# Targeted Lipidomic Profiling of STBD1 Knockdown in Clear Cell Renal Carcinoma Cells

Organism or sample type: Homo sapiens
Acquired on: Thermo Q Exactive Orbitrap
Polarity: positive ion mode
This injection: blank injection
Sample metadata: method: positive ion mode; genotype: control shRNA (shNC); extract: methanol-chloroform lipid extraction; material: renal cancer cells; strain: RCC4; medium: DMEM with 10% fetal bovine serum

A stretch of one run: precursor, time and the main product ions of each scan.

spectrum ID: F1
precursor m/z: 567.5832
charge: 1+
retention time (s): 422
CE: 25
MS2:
81.9329 (int. 31)
88.0765 (int. 33)
256.2638 (int. 1000)
338.3419 (int. 779)
368.1533 (int. 28)
567.5818 (int. 336)

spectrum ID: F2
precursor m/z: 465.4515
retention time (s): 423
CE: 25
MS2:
198.2230 (int. 33)
210.2229 (int. 65)
211.2281 (int. 92)
222.2216 (int. 571)
223.2269 (int. 1000)
240.2329 (int. 89)
241.2371 (int. 171)
244.8753 (int. 38)
435.4334 (int. 40)
465.4510 (int. 97)

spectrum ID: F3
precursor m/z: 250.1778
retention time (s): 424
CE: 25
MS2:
81.0700 (int. 77)
170.0291 (int. 85)
241.9876 (int. 193)
250.1777 (int. 1000)

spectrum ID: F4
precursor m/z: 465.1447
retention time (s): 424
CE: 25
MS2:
211.2277 (int. 92)
222.2216 (int. 562)
223.2265 (int. 1000)
240.2342 (int. 44)
241.2376 (int. 145)
242.2477 (int. 43)
259.2571 (int. 36)
375.1154 (int. 41)
432.0873 (int. 49)

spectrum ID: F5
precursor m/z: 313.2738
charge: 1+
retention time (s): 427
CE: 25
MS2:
95.0863 (int. 379)
109.1011 (int. 339)
244.8689 (int. 341)
245.0932 (int. 271)
313.2732 (int. 1000)

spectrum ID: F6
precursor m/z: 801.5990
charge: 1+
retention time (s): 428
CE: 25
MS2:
86.0973 (int. 40)
124.9999 (int. 28)
138.9677 (int. 21)
146.8169 (int. 23)
181.9911 (int. 23)
184.0735 (int. 1000)
222.0890 (int. 77)
244.0031 (int. 23)
248.7559 (int. 24)
362.1870 (int. 26)
366.2964 (int. 28)

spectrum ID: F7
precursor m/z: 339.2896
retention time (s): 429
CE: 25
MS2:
83.0862 (int. 514)
95.0864 (int. 679)
97.1015 (int. 543)
140.0891 (int. 419)
144.8814 (int. 356)
339.2883 (int. 1000)

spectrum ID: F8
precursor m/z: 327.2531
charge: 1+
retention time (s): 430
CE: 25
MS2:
89.0602 (int. 668)
97.1017 (int. 504)
99.0399 (int. 235)
109.1019 (int. 364)
127.1122 (int. 405)
134.1237 (int. 260)
154.9035 (int. 269)
327.2526 (int. 1000)

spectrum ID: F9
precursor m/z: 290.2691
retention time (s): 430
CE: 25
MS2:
75.9147 (int. 53)
90.9771 (int. 83)
241.1008 (int. 48)
242.2471 (int. 177)
275.7976 (int. 51)
290.2686 (int. 1000)

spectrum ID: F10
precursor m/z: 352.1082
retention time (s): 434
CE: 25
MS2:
102.1283 (int. 1000)
145.8730 (int. 29)
180.1630 (int. 30)
273.1877 (int. 31)

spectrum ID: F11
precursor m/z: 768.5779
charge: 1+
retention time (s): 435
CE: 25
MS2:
88.1128 (int. 1000)
107.1291 (int. 34)
146.9820 (int. 46)
184.0732 (int. 62)
192.8113 (int. 43)
274.2486 (int. 37)
646.8774 (int. 45)

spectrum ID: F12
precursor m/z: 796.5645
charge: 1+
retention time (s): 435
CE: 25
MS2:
102.1283 (int. 1000)
124.0443 (int. 22)
139.0777 (int. 21)
337.2364 (int. 21)
419.2330 (int. 34)
780.2867 (int. 22)

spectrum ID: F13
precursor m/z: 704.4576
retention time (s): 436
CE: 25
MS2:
86.0970 (int. 37)
184.0735 (int. 1000)

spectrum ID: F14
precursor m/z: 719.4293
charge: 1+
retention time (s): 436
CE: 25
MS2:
79.9362 (int. 68)
184.0732 (int. 62)
288.9807 (int. 43)
348.8570 (int. 52)
427.8190 (int. 44)
499.2791 (int. 48)
719.4286 (int. 1000)

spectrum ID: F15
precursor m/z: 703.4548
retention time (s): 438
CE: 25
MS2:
78.9172 (int. 11)
184.0735 (int. 61)
185.0771 (int. 22)
596.4380 (int. 12)
615.1369 (int. 13)
703.4545 (int. 1000)

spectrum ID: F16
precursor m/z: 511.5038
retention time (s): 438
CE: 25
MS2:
87.0503 (int. 766)
100.9832 (int. 760)
111.1517 (int. 803)
230.9631 (int. 1000)

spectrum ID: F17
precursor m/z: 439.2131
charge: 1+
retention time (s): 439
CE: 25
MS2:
75.4768 (int. 55)
80.0802 (int. 55)
81.3276 (int. 53)
88.1128 (int. 378)
97.4834 (int. 278)
102.1283 (int. 1000)
108.7471 (int. 73)
134.7224 (int. 58)
152.5054 (int. 60)
239.7075 (int. 69)

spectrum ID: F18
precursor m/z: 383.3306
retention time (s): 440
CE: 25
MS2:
81.0704 (int. 58)
178.1360 (int. 54)
188.9155 (int. 60)
383.3307 (int. 1000)

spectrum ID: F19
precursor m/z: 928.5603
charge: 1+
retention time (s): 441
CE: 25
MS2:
88.1128 (int. 1000)
119.0858 (int. 31)

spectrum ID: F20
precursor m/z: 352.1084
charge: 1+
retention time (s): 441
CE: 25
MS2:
102.1283 (int. 1000)
114.9680 (int. 60)
119.9879 (int. 77)
125.8806 (int. 76)
136.8756 (int. 63)
302.9021 (int. 73)
312.3034 (int. 61)
347.4183 (int. 73)

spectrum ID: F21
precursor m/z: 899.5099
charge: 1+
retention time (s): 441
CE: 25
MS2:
194.0935 (int. 723)
531.1919 (int. 913)
653.7955 (int. 889)
740.5751 (int. 1000)

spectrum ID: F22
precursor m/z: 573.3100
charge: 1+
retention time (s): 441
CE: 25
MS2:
83.6599 (int. 198)
97.4823 (int. 288)
109.0124 (int. 167)
182.7309 (int. 201)
235.7247 (int. 177)
427.2510 (int. 1000)

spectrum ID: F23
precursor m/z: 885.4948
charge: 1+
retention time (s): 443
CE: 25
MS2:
119.0858 (int. 1000)
119.0929 (int. 160)
427.2508 (int. 753)
475.6576 (int. 153)
496.4385 (int. 148)
496.5552 (int. 180)
526.2979 (int. 158)
580.1075 (int. 436)
646.3770 (int. 167)

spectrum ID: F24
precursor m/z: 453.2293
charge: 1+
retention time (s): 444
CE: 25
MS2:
102.1283 (int. 1000)
197.9655 (int. 23)

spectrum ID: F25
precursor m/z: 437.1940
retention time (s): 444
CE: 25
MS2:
97.4845 (int. 186)
113.9845 (int. 61)
129.2341 (int. 61)
131.3548 (int. 49)
148.7900 (int. 51)
270.5016 (int. 52)
339.8407 (int. 58)
437.1928 (int. 1000)

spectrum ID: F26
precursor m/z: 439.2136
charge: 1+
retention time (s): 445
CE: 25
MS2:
83.5909 (int. 62)
84.3744 (int. 58)
88.1128 (int. 422)
97.4821 (int. 266)
99.2365 (int. 63)
102.1284 (int. 1000)
352.4520 (int. 63)
405.6340 (int. 63)

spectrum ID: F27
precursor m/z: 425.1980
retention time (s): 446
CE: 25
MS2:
88.1128 (int. 1000)
90.9777 (int. 554)
178.0242 (int. 355)
220.9335 (int. 983)
278.3298 (int. 347)

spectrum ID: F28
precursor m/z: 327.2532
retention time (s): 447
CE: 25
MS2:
81.0707 (int. 414)
89.0609 (int. 220)
95.0863 (int. 417)
109.1016 (int. 588)
127.1116 (int. 290)
135.1173 (int. 283)
170.1498 (int. 284)
271.2254 (int. 395)
327.2527 (int. 1000)

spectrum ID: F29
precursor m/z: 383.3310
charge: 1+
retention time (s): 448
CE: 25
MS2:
84.6144 (int. 65)
96.5444 (int. 49)
97.4811 (int. 172)
97.4869 (int. 66)
97.7962 (int. 52)
131.8977 (int. 50)
145.2762 (int. 49)
233.7933 (int. 58)
383.3315 (int. 1000)

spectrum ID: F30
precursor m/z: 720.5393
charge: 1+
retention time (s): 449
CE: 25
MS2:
80.0601 (int. 52)
97.4812 (int. 20)
132.3442 (int. 12)
184.0744 (int. 26)
223.5014 (int. 11)
279.6126 (int. 12)
720.5390 (int. 1000)

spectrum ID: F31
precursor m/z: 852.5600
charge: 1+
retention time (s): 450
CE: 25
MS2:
265.0068 (int. 28)
283.0191 (int. 1000)
283.0521 (int. 22)
570.5477 (int. 146)
580.1415 (int. 31)
592.5287 (int. 33)
852.5573 (int. 114)

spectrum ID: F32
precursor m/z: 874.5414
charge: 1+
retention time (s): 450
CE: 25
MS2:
268.9798 (int. 29)
286.9904 (int. 1000)
305.0034 (int. 47)
470.2661 (int. 44)
874.5411 (int. 643)

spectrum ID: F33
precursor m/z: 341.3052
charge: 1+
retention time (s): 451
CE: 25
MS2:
85.1018 (int. 333)
95.0861 (int. 935)
98.9016 (int. 271)
197.0582 (int. 348)
341.3046 (int. 1000)

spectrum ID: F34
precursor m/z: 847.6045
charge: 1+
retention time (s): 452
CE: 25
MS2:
97.4794 (int. 76)
97.4847 (int. 102)
133.3404 (int. 59)
176.2813 (int. 69)
218.6299 (int. 64)
450.5849 (int. 59)
570.5466 (int. 1000)

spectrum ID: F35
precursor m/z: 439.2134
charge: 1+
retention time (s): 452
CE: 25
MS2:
79.2021 (int. 56)
88.1127 (int. 341)
97.4818 (int. 251)
102.1282 (int. 1000)
161.2817 (int. 59)
170.2788 (int. 73)
188.7076 (int. 63)
200.6398 (int. 69)
395.7276 (int. 69)

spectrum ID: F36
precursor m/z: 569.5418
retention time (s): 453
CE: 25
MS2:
81.0704 (int. 296)
95.0863 (int. 233)
138.0705 (int. 220)
395.1863 (int. 205)
569.5473 (int. 1000)

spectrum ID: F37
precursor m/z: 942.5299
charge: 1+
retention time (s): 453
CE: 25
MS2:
142.9292 (int. 42)
281.2019 (int. 38)
286.9904 (int. 695)
480.8585 (int. 42)
677.8635 (int. 44)
874.5422 (int. 1000)

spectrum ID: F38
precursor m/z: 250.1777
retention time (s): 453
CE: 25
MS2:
241.9874 (int. 224)
245.8828 (int. 82)
250.1783 (int. 1000)

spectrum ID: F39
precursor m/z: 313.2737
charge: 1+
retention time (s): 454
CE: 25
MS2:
75.0390 (int. 128)
81.0708 (int. 179)
85.1016 (int. 119)
95.0864 (int. 170)
109.1011 (int. 162)
271.2245 (int. 160)
313.2731 (int. 1000)

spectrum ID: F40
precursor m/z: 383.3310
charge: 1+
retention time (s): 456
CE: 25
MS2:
81.0709 (int. 49)
97.4787 (int. 54)
97.4844 (int. 85)
100.7433 (int. 49)
122.6327 (int. 46)
208.1404 (int. 52)
269.5598 (int. 46)
383.3308 (int. 1000)

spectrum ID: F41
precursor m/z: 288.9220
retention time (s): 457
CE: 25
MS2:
81.4978 (int. 38)
87.5989 (int. 43)
90.9773 (int. 1000)
97.4793 (int. 46)
97.4849 (int. 60)
220.9343 (int. 451)
227.6392 (int. 38)

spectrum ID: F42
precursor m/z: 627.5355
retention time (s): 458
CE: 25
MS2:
81.0705 (int. 279)
83.0863 (int. 130)
91.0545 (int. 139)
93.0704 (int. 196)
95.0862 (int. 437)
97.1019 (int. 129)
107.0862 (int. 156)
109.1016 (int. 190)
111.0810 (int. 96)
121.1013 (int. 200)
135.1176 (int. 146)
371.0366 (int. 88)
627.5339 (int. 1000)

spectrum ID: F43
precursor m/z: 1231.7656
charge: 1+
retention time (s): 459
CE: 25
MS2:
132.0800 (int. 26)
149.1308 (int. 28)
194.9451 (int. 24)
219.1747 (int. 26)
320.9803 (int. 24)
336.2233 (int. 22)
539.4553 (int. 25)
539.7490 (int. 26)
577.6243 (int. 25)
596.8269 (int. 25)
1117.6034 (int. 72)
1118.6279 (int. 147)
1119.6205 (int. 64)
1129.6870 (int. 95)
1141.6490 (int. 41)
1156.6774 (int. 120)
1157.6897 (int. 1000)
1158.6746 (int. 90)
1175.6790 (int. 57)
1213.7374 (int. 57)
1231.7509 (int. 218)

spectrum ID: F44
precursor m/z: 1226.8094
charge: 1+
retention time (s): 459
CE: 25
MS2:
111.8403 (int. 41)
115.8405 (int. 46)
157.8506 (int. 41)
163.0390 (int. 175)
203.1074 (int. 137)
219.1018 (int. 838)
219.1738 (int. 80)
259.1693 (int. 1000)
420.3184 (int. 48)
682.2208 (int. 53)

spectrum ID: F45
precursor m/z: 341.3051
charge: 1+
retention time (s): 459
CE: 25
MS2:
84.0853 (int. 457)
95.0858 (int. 657)
97.1023 (int. 421)
180.7834 (int. 520)
201.0427 (int. 378)
341.3033 (int. 1000)

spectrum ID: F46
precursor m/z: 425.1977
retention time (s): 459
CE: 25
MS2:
88.1125 (int. 1000)
90.9772 (int. 562)
102.1276 (int. 654)
145.0357 (int. 330)
220.9343 (int. 873)
288.9215 (int. 552)
331.1269 (int. 388)

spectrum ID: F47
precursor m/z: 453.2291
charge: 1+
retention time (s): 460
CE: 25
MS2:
97.4812 (int. 30)
102.1283 (int. 1000)
146.3936 (int. 20)
149.6278 (int. 21)
186.6758 (int. 23)
216.6082 (int. 22)

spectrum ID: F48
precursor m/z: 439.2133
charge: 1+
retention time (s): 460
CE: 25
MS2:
77.0981 (int. 69)
88.1128 (int. 479)
102.1283 (int. 1000)
167.8343 (int. 70)

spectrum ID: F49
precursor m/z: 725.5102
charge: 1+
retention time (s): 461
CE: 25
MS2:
77.8377 (int. 51)
80.3827 (int. 54)
88.4970 (int. 49)
97.4799 (int. 78)
97.4859 (int. 48)
119.0858 (int. 1000)
184.0733 (int. 482)
185.0766 (int. 110)

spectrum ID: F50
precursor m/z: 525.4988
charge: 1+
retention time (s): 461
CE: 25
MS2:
162.1441 (int. 64)
223.1287 (int. 71)
249.7596 (int. 68)
308.8003 (int. 59)
525.4984 (int. 1000)

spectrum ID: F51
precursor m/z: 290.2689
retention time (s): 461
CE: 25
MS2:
91.8804 (int. 61)
122.0810 (int. 81)
242.2472 (int. 136)
247.0536 (int. 64)
290.2682 (int. 1000)

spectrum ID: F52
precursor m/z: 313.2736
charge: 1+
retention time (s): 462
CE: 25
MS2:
81.0706 (int. 145)
83.0861 (int. 107)
85.1020 (int. 155)
95.0860 (int. 194)
97.1016 (int. 58)
109.1014 (int. 75)
123.1168 (int. 101)
244.8700 (int. 70)
257.2467 (int. 80)
271.2256 (int. 55)
313.2733 (int. 1000)

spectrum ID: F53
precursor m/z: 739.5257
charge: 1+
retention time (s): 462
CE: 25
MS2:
101.1262 (int. 551)
119.0865 (int. 1000)
148.0179 (int. 691)
184.0746 (int. 725)
208.8995 (int. 618)
257.2103 (int. 635)

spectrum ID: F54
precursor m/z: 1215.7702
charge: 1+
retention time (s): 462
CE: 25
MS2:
135.0850 (int. 45)
273.8271 (int. 35)
675.2884 (int. 37)
699.0984 (int. 41)
778.5068 (int. 50)
1182.4847 (int. 43)
1215.7692 (int. 1000)

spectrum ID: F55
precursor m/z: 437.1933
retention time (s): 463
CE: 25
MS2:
114.9728 (int. 64)
238.2815 (int. 69)
282.1783 (int. 68)
437.1941 (int. 1000)

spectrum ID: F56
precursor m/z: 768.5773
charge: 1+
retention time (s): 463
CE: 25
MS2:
88.1127 (int. 1000)
119.0859 (int. 40)

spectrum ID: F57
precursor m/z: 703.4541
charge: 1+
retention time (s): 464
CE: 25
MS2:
94.8568 (int. 5)
134.9996 (int. 5)
175.8671 (int. 7)
184.0734 (int. 64)
205.1048 (int. 6)
492.3438 (int. 6)
703.4547 (int. 1000)

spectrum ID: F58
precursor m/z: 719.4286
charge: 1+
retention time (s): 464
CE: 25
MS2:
79.9367 (int. 57)
86.0971 (int. 39)
107.8443 (int. 14)
184.0735 (int. 673)
185.0781 (int. 65)
314.8455 (int. 14)
341.3197 (int. 15)
543.6472 (int. 15)
719.4286 (int. 1000)

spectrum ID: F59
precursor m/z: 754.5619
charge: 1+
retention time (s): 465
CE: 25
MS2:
84.9666 (int. 23)
97.9867 (int. 22)
119.0859 (int. 1000)
129.0550 (int. 49)
135.0813 (int. 41)
183.8410 (int. 25)
183.9916 (int. 24)
184.0733 (int. 174)
212.1106 (int. 24)
225.2209 (int. 35)
251.1436 (int. 23)
288.9244 (int. 26)
413.3262 (int. 29)
569.5428 (int. 134)
681.4675 (int. 43)

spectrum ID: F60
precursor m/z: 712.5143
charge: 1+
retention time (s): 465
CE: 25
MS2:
91.0549 (int. 24)
119.0859 (int. 1000)
129.0548 (int. 40)
135.0808 (int. 24)
413.3253 (int. 24)
681.4716 (int. 40)
